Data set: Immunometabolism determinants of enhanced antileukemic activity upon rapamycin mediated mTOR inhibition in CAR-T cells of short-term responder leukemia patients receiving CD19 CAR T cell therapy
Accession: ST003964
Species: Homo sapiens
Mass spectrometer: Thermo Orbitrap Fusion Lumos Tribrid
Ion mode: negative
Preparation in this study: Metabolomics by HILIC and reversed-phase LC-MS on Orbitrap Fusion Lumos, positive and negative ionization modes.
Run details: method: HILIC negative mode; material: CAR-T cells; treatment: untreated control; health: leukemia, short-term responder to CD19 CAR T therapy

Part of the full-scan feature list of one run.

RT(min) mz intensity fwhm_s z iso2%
0.64 94.981 4.6e5 22 - -
0.64 116.933 1.3e5 6 - -
0.66 112.990 1.2e5 15 - -
0.66 213.077 4.4e4 33 - -
0.66 90.028 4.3e4 52 - -
0.67 156.998 6.8e4 60 - -
0.68 323.961 8.5e4 47 - -
0.68 257.103 4.2e4 47 - -
0.68 292.891 4.1e4 52 - -
0.71 287.970 6.0e4 4 - -
0.71 288.029 4.6e4 7 - -
0.72 113.994 2.4e5 11 - -
0.72 241.181 4.7e4 55 - -
0.73 116.924 9.2e4 9 - -
0.75 485.000 5.5e4 49 - -
0.75 143.035 4.1e4 56 - -
0.75 286.888 4.1e4 23 - -
0.76 196.994 1.7e5 61 - -
0.76 256.961 1.2e5 47 - -
0.76 258.864 6.8e4 25 - -
0.76 112.040 4.7e4 56 - -
0.76 305.987 4.5e4 43 - -
0.76 114.936 4.4e4 15 - -
0.77 288.010 1.0e5 19 - -
0.77 112.981 9.7e4 9 - -
0.77 264.940 6.4e4 39 - -
0.77 207.012 4.2e4 32 - -
0.78 105.961 1.1e5 5 - -
0.79 131.035 8.5e4 59 - -
0.80 116.924 9.5e4 12 - -
0.80 182.985 9.0e4 5 - -
0.80 126.056 4.4e4 48 - -
0.81 98.949 7.8e4 9 - -
0.81 236.096 6.8e4 48 - -
0.81 197.043 5.2e4 51 - -
0.82 383.986 1.2e5 4 - -
0.82 264.951 4.8e4 44 - -
0.83 263.940 4.1e5 59 - -
0.83 239.067 1.1e5 8 - -
0.83 298.247 5.2e4 54 - -
0.83 217.854 4.1e4 26 - -
0.84 341.179 2.4e5 4 1 -
0.84 355.195 8.4e4 4 - -
0.84 285.117 7.3e4 2 - -
0.84 238.913 6.6e4 52 - -
0.84 405.268 4.9e4 44 - -
0.84 121.014 4.6e4 57 - -
0.84 221.801 4.2e4 18 - -
0.85 290.969 3.7e5 53 - -
0.85 171.078 1.4e5 63 - -
0.85 489.278 8.4e4 4 - -
0.85 461.210 7.5e4 3 - -
0.85 288.976 5.8e4 49 - -
0.86 327.164 2.6e5 4 - -
0.86 283.068 2.5e5 3 - -
0.86 285.888 1.9e5 49 - -
0.86 116.925 1.2e5 4 - -
0.86 112.982 1.1e5 9 - -
0.86 158.933 8.3e4 5 - -
0.86 346.260 7.8e4 15 - -
0.86 243.124 5.7e4 58 - -
0.86 313.148 5.2e4 6 - -
0.86 198.114 4.1e4 18 - -
0.87 173.118 5.4e4 59 - -
0.87 249.023 4.8e4 2 - -
0.88 116.933 1.2e5 9 - -
0.88 137.036 5.9e4 59 - -
0.89 291.970 5.5e4 46 - -
0.89 187.061 4.5e4 50 - -
0.89 116.933 1.3e5 16 - -
0.89 162.982 1.0e5 5 - -
0.89 377.273 5.1e4 2 - -
0.90 298.130 3.4e5 4 1 -
0.90 216.854 1.5e5 50 - -
0.90 349.242 9.9e4 3 - -
0.90 103.013 6.5e4 12 - -
0.91 421.227 4.3e5 3 1 -
0.92 321.210 3.7e5 4 1 -
0.92 307.195 3.3e5 4 1 -
0.92 351.221 2.1e5 4 - -
0.92 215.129 6.0e4 50 - -
0.92 367.358 5.3e4 56 - -
0.93 323.190 4.5e5 3 1 -
0.93 187.007 2.5e5 3 - -
0.93 116.934 1.2e5 8 - -
0.93 160.911 1.1e5 56 - -
0.93 295.175 9.1e4 2 - -
0.93 158.947 8.8e4 5 - -
0.93 179.071 6.8e4 60 - -
0.93 325.166 4.9e4 41 - -
0.93 283.192 4.8e4 54 - -
0.93 381.247 4.8e4 3 - -
0.93 367.231 4.6e4 6 - -
0.94 160.937 2.3e5 29 - -
0.94 212.979 7.3e4 2 - -
0.94 172.991 7.2e4 2 - -
0.94 174.954 4.5e4 54 - -
0.96 381.232 2.5e5 4 - -
0.96 664.310 7.4e4 3 - -
0.96 445.215 4.5e4 3 - -
0.97 655.553 3.1e5 4 1 -
0.97 113.994 2.3e5 10 - -
0.97 367.216 1.7e5 3 - -
0.97 703.553 9.6e4 4 - -
0.97 697.563 9.2e4 3 - -
0.97 202.958 5.7e4 17 - -
0.98 151.006 3.3e5 5 - -
0.98 209.031 1.2e5 6 - -
0.98 666.568 9.5e4 4 - -
0.98 109.968 9.2e4 6 - -
0.98 75.990 7.1e4 5 - -
0.98 147.030 4.8e4 4 - -
0.99 150.009 4.8e5 6 - -
0.99 225.062 3.6e5 6 - -
0.99 167.020 2.9e5 6 - -
0.99 91.957 2.6e5 7 - -
0.99 92.022 2.5e5 7 - -
0.99 76.970 2.1e5 10 - -
0.99 150.013 1.6e5 5 - -
0.99 699.578 1.2e5 5 - -
0.99 206.155 1.0e5 60 - -
0.99 425.258 9.9e4 3 - -
0.99 94.001 9.9e4 6 - -
0.99 221.031 6.9e4 52 - -
0.99 348.974 5.8e4 3 - -
0.99 271.119 5.7e4 48 - -
0.99 669.297 5.3e4 5 - -
0.99 487.262 5.0e4 2 - -
0.99 247.044 4.6e4 4 - -
1.00 94.981 5.0e5 19 - -
1.00 341.966 3.5e5 8 1 -
1.00 77.259 3.4e5 3 - -
1.00 287.979 2.7e5 51 - -
1.00 112.988 2.6e5 5 - -
1.00 77.369 2.2e5 3 - -
1.00 409.311 2.0e5 3 - -
1.00 387.097 9.7e4 4 - -
1.00 243.053 9.7e4 7 - -
1.00 215.015 8.3e4 36 - -
1.00 317.072 6.8e4 6 - -
1.00 621.179 6.5e4 4 - -
1.00 173.828 6.5e4 4 - -
1.00 226.145 6.4e4 58 - -
1.00 222.077 6.1e4 6 - -
1.00 259.119 5.7e4 48 - -
1.00 192.116 5.1e4 11 - -
1.00 133.014 4.9e4 57 - -
1.01 201.958 5.0e5 48 - -
1.01 757.620 3.6e5 5 1 -
1.01 397.226 3.0e5 4 - -
1.01 288.013 2.6e5 52 - -
1.01 235.121 2.6e5 26 - -
1.01 729.589 2.4e5 5 - -
1.01 681.297 1.8e5 4 1 -
1.01 301.023 1.8e5 6 - -
1.01 699.290 1.5e5 5 - -
1.01 135.051 9.5e4 37 - -
1.01 459.327 9.0e4 2 - -
1.01 432.953 8.8e4 7 - -
1.01 425.306 8.6e4 3 - -
1.01 114.921 7.9e4 6 - -
1.01 227.022 6.7e4 4 - -
1.01 267.055 6.6e4 4 - -
1.01 226.109 5.8e4 42 - -
1.01 243.968 5.2e4 5 - -
1.01 193.036 4.2e4 5 - -
1.02 447.064 4.7e5 5 1 23
1.02 445.179 1.8e5 3 - -
1.02 265.075 1.5e5 46 - -
1.02 353.285 1.2e5 3 - -
1.02 474.964 9.9e4 26 - -
1.02 271.963 9.4e4 43 - -
1.02 227.005 7.2e4 6 - -
1.02 201.077 6.4e4 43 - -
1.02 242.104 5.3e4 23 - -
1.02 217.108 5.1e4 52 - -
1.02 236.971 4.5e4 4 - -
1.03 637.174 4.0e5 3 1 -
1.03 443.248 2.1e5 4 - -
1.03 168.041 6.2e4 5 - -
1.03 351.233 6.0e4 2 - -
1.03 185.962 5.8e4 47 - -
1.04 698.287 4.6e5 5 - -
1.04 353.216 3.4e5 5 1 -
1.04 134.895 2.9e5 3 - -
1.04 311.975 2.3e5 3 - -
1.04 194.906 2.1e5 2 - -
1.04 441.253 1.7e5 3 - -
1.04 711.308 1.5e5 3 - -
1.04 226.007 8.4e4 3 - -
1.04 120.038 7.5e4 61 - -
1.04 238.913 6.6e4 3 - -
1.05 655.422 4.9e5 3 1 -
1.05 255.175 4.8e5 3 - -
1.05 417.211 3.8e5 3 - -
1.05 357.014 1.6e5 6 - -
1.05 81.296 1.5e5 3 - -
1.05 292.192 1.3e5 53 - -
1.05 79.957 1.2e5 4 - -
1.05 209.013 1.1e5 3 - -
